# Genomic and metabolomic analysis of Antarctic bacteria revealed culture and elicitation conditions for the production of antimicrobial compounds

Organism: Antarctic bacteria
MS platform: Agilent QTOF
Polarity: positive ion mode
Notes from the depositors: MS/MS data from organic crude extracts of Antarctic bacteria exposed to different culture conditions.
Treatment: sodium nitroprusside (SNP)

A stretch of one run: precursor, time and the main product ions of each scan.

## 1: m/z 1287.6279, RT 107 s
153.805 (4), 425.862 (1), 662.331 (1), 666.324 (1), 709.358 (1), 732.354 (1), 740.404 (1), 789.622 (1), 843.429 (2), 934.458 (1), 1015.559 (1), 1259.657 (1), 1283.175 (1), 1287.647 (100)

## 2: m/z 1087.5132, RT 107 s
1087.530 (100)

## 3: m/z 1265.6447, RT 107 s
155.080 (4), 367.188 (1), 581.331 (2), 593.213 (2), 601.285 (4), 690.333 (4), 769.292 (2), 1141.635 (2), 1250.552 (3), 1256.919 (2), 1257.799 (2), 1258.130 (2), 1258.695 (1), 1265.654 (100)

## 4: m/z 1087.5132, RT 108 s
325.293 (1), 444.719 (1), 823.707 (1), 964.761 (1), 973.454 (1), 1087.524 (100)

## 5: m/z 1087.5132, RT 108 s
156.097 (1), 456.971 (1), 1059.563 (1), 1081.712 (1), 1087.528 (100)

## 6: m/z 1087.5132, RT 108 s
379.005 (1), 415.176 (1), 453.232 (1), 468.262 (1), 483.362 (1), 491.225 (1), 505.708 (1), 567.269 (1), 613.295 (1), 686.349 (1), 745.408 (1), 815.413 (1), 1061.529 (1), 1087.524 (100)

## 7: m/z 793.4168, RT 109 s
229.154 (3), 327.139 (2), 355.141 (11), 356.135 (2), 414.150 (2), 439.292 (8), 440.287 (3), 453.190 (2), 455.062 (2), 537.293 (3), 565.275 (6), 775.420 (3), 776.404 (3), 793.427 (100)

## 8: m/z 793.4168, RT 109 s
70.065 (14), 183.148 (6), 214.061 (4), 229.155 (76), 230.159 (11), 309.131 (15), 310.133 (8), 327.145 (100), 328.147 (26), 337.128 (18), 355.137 (41), 356.141 (11), 450.212 (7), 452.182 (4)

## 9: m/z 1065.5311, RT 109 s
70.064 (4), 266.143 (2), 429.196 (1), 434.267 (2), 517.149 (5), 683.263 (1), 798.377 (1), 821.436 (1), 1004.512 (1), 1037.582 (3), 1056.961 (1), 1065.539 (100)

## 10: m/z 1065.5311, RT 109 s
172.107 (16), 183.148 (15), 365.225 (40), 429.207 (32), 430.205 (18), 457.202 (18), 459.205 (18), 609.339 (30), 609.364 (15), 701.341 (16), 702.328 (16), 821.414 (29), 1037.555 (32), 1065.537 (100)

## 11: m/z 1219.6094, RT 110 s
658.368 (100), 1191.607 (95)

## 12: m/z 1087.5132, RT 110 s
598.273 (58), 814.486 (22), 815.436 (94), 1070.467 (100), 1081.032 (38)

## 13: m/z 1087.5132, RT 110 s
119.964 (25), 439.266 (33), 585.230 (43), 606.261 (48), 628.328 (18), 667.323 (29), 761.369 (10), 777.329 (55), 871.405 (100), 959.250 (70), 1077.970 (35), 1082.101 (23), 1084.795 (38)

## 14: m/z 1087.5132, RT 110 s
70.035 (100), 121.047 (13), 430.191 (72), 438.469 (29), 627.340 (37), 633.252 (23), 664.233 (44), 709.342 (21), 770.000 (24), 883.821 (19), 926.505 (46)

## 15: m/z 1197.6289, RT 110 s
70.035 (97), 150.121 (62), 217.095 (100), 240.100 (54), 319.106 (58), 532.257 (87), 579.308 (54), 690.335 (60), 772.383 (68), 790.441 (55), 935.522 (62), 940.567 (68), 1048.457 (74), 1093.404 (92)

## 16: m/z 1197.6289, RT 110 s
70.038 (100), 299.132 (57), 326.132 (77), 337.193 (59), 365.190 (47), 577.273 (47), 583.319 (44), 690.366 (62), 691.364 (44), 773.389 (43), 790.443 (45), 937.514 (45), 953.509 (47), 1169.655 (83)

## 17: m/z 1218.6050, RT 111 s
358.000 (1), 811.408 (1), 1027.192 (1), 1212.627 (1), 1213.337 (1), 1218.620 (100)

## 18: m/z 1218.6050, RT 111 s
375.819 (1), 457.512 (1), 606.388 (1), 655.316 (1), 803.126 (1), 1006.442 (1), 1147.610 (2), 1191.611 (1), 1215.940 (1), 1218.619 (100)

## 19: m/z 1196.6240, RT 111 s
100.036 (2), 155.081 (3), 257.122 (6), 337.217 (5), 610.341 (3), 730.239 (3), 772.411 (3), 821.399 (2), 952.533 (3), 981.494 (2), 1139.755 (3), 1168.616 (6), 1179.633 (2), 1196.635 (100)

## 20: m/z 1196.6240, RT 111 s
70.061 (8), 183.151 (11), 230.157 (8), 326.161 (11), 337.221 (8), 365.207 (7), 484.282 (7), 517.249 (9), 609.343 (18), 662.375 (7), 761.485 (7), 789.440 (9), 827.435 (11), 1196.631 (100)

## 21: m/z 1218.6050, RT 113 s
136.171 (2), 381.182 (2), 468.276 (1), 563.223 (2), 618.316 (1), 1106.506 (3), 1186.507 (1), 1218.605 (100)

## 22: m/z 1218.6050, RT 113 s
120.078 (8), 325.192 (10), 435.207 (3), 667.242 (3), 675.278 (6), 695.257 (10), 695.299 (3), 700.294 (6), 774.420 (4), 1101.508 (3), 1106.516 (14), 1107.522 (14), 1108.533 (5), 1218.610 (100)

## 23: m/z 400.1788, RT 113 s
111.077 (11), 135.096 (6), 232.029 (8), 236.105 (9), 236.138 (10), 271.103 (7), 277.189 (6), 289.114 (7), 306.137 (6), 329.147 (8), 357.162 (7), 376.156 (7), 385.196 (8), 400.180 (100)

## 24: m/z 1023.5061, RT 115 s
536.239 (1), 638.277 (1), 681.312 (1), 812.373 (1), 1006.825 (1), 1023.517 (100)

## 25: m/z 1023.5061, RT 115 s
130.021 (1), 265.151 (1), 290.097 (2), 383.231 (2), 472.237 (2), 531.260 (1), 578.291 (1), 641.283 (1), 812.407 (1), 910.427 (6), 911.441 (6), 912.422 (1), 961.508 (1), 1023.518 (100)

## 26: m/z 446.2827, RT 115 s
73.082 (10), 76.039 (56), 120.075 (11), 171.100 (10), 237.139 (18), 238.165 (12), 257.157 (10), 278.102 (8), 287.089 (10), 296.176 (10), 403.244 (8), 428.289 (18), 429.286 (10), 446.285 (100)

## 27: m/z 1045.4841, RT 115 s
369.174 (2), 476.658 (1), 540.248 (1), 588.183 (3), 631.333 (1), 670.300 (1), 757.349 (2), 765.323 (2), 795.354 (2), 876.385 (1), 1014.994 (2), 1025.465 (1), 1038.985 (1), 1045.496 (100)

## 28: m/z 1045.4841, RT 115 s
275.268 (2), 283.136 (4), 427.198 (3), 461.179 (3), 569.239 (4), 637.319 (4), 767.377 (2), 773.228 (3), 783.311 (4), 788.369 (3), 802.266 (3), 902.516 (2), 1027.280 (1), 1045.495 (100)

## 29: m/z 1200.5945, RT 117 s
960.482 (1), 1101.981 (1), 1172.601 (1), 1200.612 (100)

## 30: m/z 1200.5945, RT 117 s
79.870 (1), 262.109 (1), 389.177 (1), 785.616 (1), 801.403 (1), 1076.578 (1), 1172.617 (1), 1200.612 (100)

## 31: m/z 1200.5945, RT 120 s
511.233 (1), 612.265 (2), 710.572 (1), 858.262 (2), 1185.409 (1), 1193.594 (1), 1200.608 (100)

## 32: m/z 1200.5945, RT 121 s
170.798 (2), 506.063 (1), 569.296 (1), 668.368 (1), 805.325 (1), 848.391 (1), 955.449 (1), 1007.643 (1), 1035.532 (1), 1096.546 (1), 1122.935 (1), 1172.613 (1), 1193.511 (1), 1200.609 (100)

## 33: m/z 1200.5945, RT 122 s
138.136 (1), 804.309 (1), 812.270 (2), 954.234 (3), 1090.502 (2), 1193.258 (1), 1200.603 (100)

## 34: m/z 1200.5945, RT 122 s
146.145 (2), 188.782 (2), 310.387 (1), 514.428 (2), 670.040 (1), 692.322 (2), 732.604 (2), 768.455 (1), 811.309 (1), 1013.363 (2), 1088.449 (4), 1193.784 (1), 1193.846 (1), 1200.606 (100)

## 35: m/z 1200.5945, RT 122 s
212.088 (3), 262.144 (2), 524.428 (3), 572.243 (2), 668.184 (3), 687.871 (2), 704.254 (2), 759.377 (2), 819.023 (2), 847.142 (2), 850.249 (1), 866.108 (2), 1115.604 (1), 1200.597 (100)

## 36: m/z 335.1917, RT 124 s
185.083 (37), 226.139 (40), 249.226 (50), 275.197 (46), 282.039 (30), 289.190 (60), 290.151 (59), 291.153 (28), 308.134 (100), 309.136 (28), 309.176 (30), 310.090 (24), 317.042 (25), 328.037 (24)

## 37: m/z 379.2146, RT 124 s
69.074 (8), 139.072 (11), 145.065 (5), 165.049 (5), 220.124 (5), 220.172 (9), 259.167 (5), 266.137 (48), 267.138 (18), 291.070 (12), 319.118 (12), 333.135 (6), 359.211 (5), 379.218 (100)

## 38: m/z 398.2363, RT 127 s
138.396 (2), 398.238 (100)

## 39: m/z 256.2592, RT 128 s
54.081 (3), 119.009 (7), 189.071 (2), 203.076 (3), 227.191 (2), 228.110 (1), 231.146 (4), 240.274 (5), 241.188 (4), 256.262 (100)

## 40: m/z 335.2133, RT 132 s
151.050 (1), 157.072 (3), 159.116 (3), 219.106 (4), 231.221 (3), 242.107 (2), 289.191 (3), 289.256 (2), 305.195 (1), 309.217 (4), 317.176 (4), 318.192 (2), 320.255 (3), 335.217 (100)

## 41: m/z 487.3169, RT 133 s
95.010 (3), 135.081 (2), 154.080 (4), 165.059 (2), 243.108 (2), 257.034 (2), 261.105 (2), 266.082 (2), 269.089 (2), 308.052 (3), 391.162 (18), 435.151 (26), 471.213 (2), 487.324 (100)

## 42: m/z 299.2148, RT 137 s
61.073 (3), 72.078 (2), 121.066 (4), 282.276 (34), 283.277 (5), 283.296 (3), 299.219 (100)

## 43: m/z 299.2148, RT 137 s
57.072 (10), 70.061 (3), 88.071 (5), 100.074 (10), 106.066 (4), 106.086 (6), 135.122 (4), 147.075 (4), 167.091 (5), 240.267 (15), 282.278 (100), 283.288 (12), 284.291 (8), 299.218 (62)

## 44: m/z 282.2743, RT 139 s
58.072 (3), 86.058 (9), 100.077 (5), 265.214 (2), 282.278 (100)

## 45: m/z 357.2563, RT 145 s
211.201 (2), 357.260 (100)

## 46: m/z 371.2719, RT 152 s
312.347 (100)

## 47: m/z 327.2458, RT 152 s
327.274 (100)

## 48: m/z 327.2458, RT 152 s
88.093 (53), 106.103 (100)

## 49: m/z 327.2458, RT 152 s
57.087 (45), 62.077 (12), 70.083 (100), 71.102 (16), 88.094 (36), 106.106 (30)

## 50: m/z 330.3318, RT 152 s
330.297 (1), 330.359 (100)

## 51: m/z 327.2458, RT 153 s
195.146 (100), 272.162 (30)

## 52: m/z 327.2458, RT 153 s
268.320 (100), 284.313 (12), 310.330 (11), 312.341 (39), 323.067 (9)

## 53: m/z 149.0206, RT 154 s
65.055 (66), 67.072 (33), 77.062 (7), 89.076 (31), 93.054 (25), 121.049 (100), 122.054 (9)

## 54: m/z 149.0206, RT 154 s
65.055 (54), 66.057 (37), 67.073 (38), 69.053 (63), 77.058 (13), 91.071 (29), 93.052 (60), 96.107 (31), 110.123 (25), 121.048 (100), 121.069 (5)

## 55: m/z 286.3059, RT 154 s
57.085 (100), 58.082 (18), 62.078 (80), 71.103 (87), 109.046 (19), 205.178 (17), 217.218 (10), 245.110 (18), 268.322 (64), 270.129 (5)

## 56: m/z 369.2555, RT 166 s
122.103 (4), 257.181 (2), 281.108 (1), 324.326 (3), 326.205 (7), 353.246 (4), 355.062 (2), 369.259 (100)

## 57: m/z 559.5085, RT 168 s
199.783 (1), 513.377 (1), 524.287 (1), 559.517 (100)

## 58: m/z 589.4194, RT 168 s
85.026 (38), 245.111 (45), 250.173 (80), 279.177 (70), 307.161 (52), 311.174 (67), 317.156 (86), 320.167 (36), 395.225 (100), 426.256 (34), 480.166 (42), 499.274 (53), 543.316 (46), 560.249 (38)

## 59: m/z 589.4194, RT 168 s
91.053 (7), 95.088 (15), 111.117 (8), 122.031 (9), 163.073 (12), 181.095 (13), 189.124 (8), 265.248 (8), 378.122 (8), 437.237 (7), 537.359 (8), 559.092 (9), 559.254 (23), 589.427 (100)

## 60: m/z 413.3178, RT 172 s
57.071 (100), 67.052 (28), 70.066 (46), 79.052 (33), 85.027 (81), 87.048 (26)

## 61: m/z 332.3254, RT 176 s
58.065 (19), 91.054 (50), 92.054 (10), 240.266 (30), 241.268 (17), 242.275 (4), 243.205 (2), 332.330 (100)

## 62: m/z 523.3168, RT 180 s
127.147 (7), 157.119 (2), 237.162 (7), 367.283 (3), 382.305 (4), 383.299 (3), 463.307 (3), 506.445 (3), 507.316 (1), 507.449 (2), 507.536 (2), 509.382 (2), 520.619 (2), 523.322 (100)

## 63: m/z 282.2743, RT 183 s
57.069 (14), 58.065 (35), 60.082 (100), 175.085 (12)

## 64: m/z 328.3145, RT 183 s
83.011 (100), 90.090 (41)

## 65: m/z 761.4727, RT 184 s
761.483 (100)

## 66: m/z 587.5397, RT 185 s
585.624 (2), 587.547 (100)

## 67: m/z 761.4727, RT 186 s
258.189 (100)

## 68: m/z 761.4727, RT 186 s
761.484 (100), 761.956 (1)

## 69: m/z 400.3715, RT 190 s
71.083 (3), 87.045 (100), 88.075 (6), 102.091 (10), 134.079 (6), 314.334 (4), 315.334 (5), 340.356 (41), 341.358 (11)

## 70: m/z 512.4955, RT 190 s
70.064 (3), 71.081 (1), 85.104 (1), 109.096 (1), 123.083 (2), 185.207 (1), 256.263 (5), 274.266 (1), 283.265 (1), 368.675 (1), 411.277 (3), 444.765 (2), 497.313 (1), 512.502 (100)

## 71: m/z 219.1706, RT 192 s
98.794 (5), 161.096 (16), 203.135 (9), 219.173 (100)

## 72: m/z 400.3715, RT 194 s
57.066 (3), 87.044 (47), 88.048 (4), 89.049 (2), 197.973 (3), 311.287 (3), 314.335 (7), 340.354 (32), 341.355 (3), 342.361 (3), 358.319 (2), 358.372 (4), 367.160 (3), 400.377 (100)

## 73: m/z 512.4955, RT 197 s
57.071 (1), 58.065 (1), 88.074 (4), 221.140 (2), 228.232 (2), 229.235 (1), 256.261 (16), 257.268 (4), 274.271 (2), 274.758 (1), 283.261 (11), 284.261 (2), 312.303 (2), 512.503 (100)

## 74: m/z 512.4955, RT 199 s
67.054 (10), 85.104 (3), 95.082 (13), 228.232 (13), 256.132 (8), 256.263 (100), 257.267 (17), 257.866 (4), 258.267 (8), 269.244 (8), 274.275 (9), 275.276 (7), 283.260 (74), 451.483 (8)

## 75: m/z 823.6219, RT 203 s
203.137 (2), 215.104 (1), 220.180 (1), 234.283 (1), 505.365 (1), 511.428 (1), 549.354 (1), 549.377 (1), 606.313 (1), 754.156 (1), 770.460 (1), 823.632 (100)

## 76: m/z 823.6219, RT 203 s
51.043 (1), 59.047 (3), 157.125 (2), 222.067 (2), 266.161 (1), 338.108 (2), 357.777 (1), 505.379 (5), 506.367 (2), 511.422 (1), 549.367 (1), 549.393 (2), 555.406 (3), 823.630 (100)

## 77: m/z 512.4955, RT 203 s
57.073 (15), 88.076 (13), 110.102 (6), 135.000 (6), 159.116 (7), 181.061 (11), 256.262 (100), 257.273 (12), 274.273 (13), 283.263 (67), 284.266 (14), 310.004 (6), 311.285 (18), 378.315 (9)

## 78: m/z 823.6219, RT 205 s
116.024 (1), 167.085 (2), 507.373 (1), 537.310 (1), 819.455 (1), 820.732 (1), 823.629 (100)

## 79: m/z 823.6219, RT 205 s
99.079 (1), 121.046 (2), 389.956 (1), 505.363 (1), 553.981 (1), 555.243 (1), 626.494 (2), 649.401 (1), 716.476 (1), 790.612 (1), 818.663 (1), 823.631 (100)

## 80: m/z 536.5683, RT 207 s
88.074 (1), 265.963 (1), 281.290 (2), 284.290 (1), 300.302 (1), 500.108 (1), 534.605 (1), 536.574 (100)

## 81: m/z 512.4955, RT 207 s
107.964 (1), 185.919 (1), 243.945 (1), 256.258 (3), 284.268 (2), 304.242 (1), 308.295 (2), 312.291 (1), 509.078 (1), 512.501 (100)

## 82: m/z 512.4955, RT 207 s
86.096 (2), 102.089 (1), 107.965 (2), 226.942 (3), 228.231 (4), 229.229 (2), 256.264 (26), 257.262 (2), 283.261 (13), 284.271 (2), 295.237 (1), 311.290 (3), 377.313 (4), 512.500 (100)

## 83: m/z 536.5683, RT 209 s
57.070 (1), 71.087 (2), 74.058 (1), 265.958 (1), 281.047 (1), 281.290 (1), 282.276 (1), 283.039 (1), 506.099 (1), 534.501 (1), 536.576 (100)

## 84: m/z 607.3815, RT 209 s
203.131 (7), 295.184 (1), 311.286 (1), 392.938 (8), 439.194 (1), 439.218 (2), 441.100 (5), 495.259 (9), 496.265 (5), 551.330 (11), 552.347 (4), 553.330 (2), 577.453 (5), 607.390 (100)

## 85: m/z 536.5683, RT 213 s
128.101 (1), 141.102 (1), 156.168 (1), 284.296 (2), 503.136 (1), 536.575 (100)

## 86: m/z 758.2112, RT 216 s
73.046 (93), 147.065 (96), 148.071 (21), 207.033 (43), 221.082 (54), 222.081 (15), 281.051 (100), 282.049 (36), 341.017 (72), 342.022 (24), 343.020 (19), 355.067 (25), 415.036 (16), 416.034 (18)

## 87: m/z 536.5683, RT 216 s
197.134 (34), 256.301 (58), 265.961 (26), 282.273 (68), 284.293 (100), 294.070 (39), 299.304 (30), 535.017 (39)

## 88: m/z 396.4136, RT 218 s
57.073 (53), 72.078 (50), 130.155 (100), 355.074 (54)

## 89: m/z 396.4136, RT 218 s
130.155 (42), 175.195 (22), 202.208 (43), 230.253 (67), 258.276 (15), 284.284 (18), 340.366 (100), 394.206 (9)

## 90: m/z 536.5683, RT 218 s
83.084 (2), 126.112 (1), 265.957 (1), 270.177 (3), 283.258 (1), 284.295 (2), 299.303 (3), 401.942 (2), 469.935 (1), 493.363 (1), 520.345 (1), 533.446 (1), 534.037 (1), 536.571 (100)

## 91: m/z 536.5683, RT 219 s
57.067 (3), 113.128 (3), 240.227 (4), 256.264 (4), 281.305 (3), 282.280 (11), 283.282 (4), 284.289 (8), 299.306 (4), 300.309 (3), 311.288 (7), 327.329 (3), 370.331 (3), 536.574 (100)
